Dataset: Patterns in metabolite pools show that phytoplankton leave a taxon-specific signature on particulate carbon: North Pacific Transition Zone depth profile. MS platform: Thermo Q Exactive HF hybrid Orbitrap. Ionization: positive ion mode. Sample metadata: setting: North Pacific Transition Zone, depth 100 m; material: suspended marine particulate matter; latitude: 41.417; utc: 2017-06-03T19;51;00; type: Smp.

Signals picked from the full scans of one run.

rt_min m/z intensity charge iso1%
11.64 241.155 1.2e5 - -
11.64 415.213 9.2e4 - -
11.64 434.101 4.2e4 - -
11.64 169.080 3.7e4 - -
11.64 120.091 3.4e4 - -
11.64 181.097 3.2e4 - -
11.64 144.077 3.0e4 - -
11.64 167.007 2.7e4 - -
11.64 524.142 2.6e4 - -
11.64 265.104 2.5e4 - -
11.65 222.113 1.6e5 - -
11.65 133.059 1.1e5 - -
11.65 587.229 9.2e4 - -
11.65 112.051 9.2e4 - -
11.65 437.101 9.1e4 - -
11.65 379.150 8.7e4 - -
11.65 138.066 7.6e4 - -
11.65 125.091 7.0e4 - -
11.65 228.196 6.7e4 - -
11.65 167.093 6.6e4 - -
11.65 374.195 5.9e4 - -
11.65 116.071 5.8e4 - -
11.65 489.043 5.3e4 - -
11.65 789.261 5.1e4 - -
11.65 191.040 4.7e4 - -
11.65 284.160 4.6e4 - -
11.65 155.082 4.4e4 - -
11.65 648.189 3.8e4 - -
11.65 85.040 3.7e4 - -
11.65 211.300 3.7e4 - -
11.65 434.138 3.4e4 - -
11.65 180.102 3.3e4 - -
11.65 224.095 3.2e4 - -
11.65 274.274 3.2e4 - -
11.65 528.168 3.2e4 - -
11.65 155.118 2.7e4 - -
11.65 139.075 2.7e4 - -
11.65 131.163 2.6e4 - -
11.65 288.290 2.5e4 - -
11.65 380.173 2.5e4 - -
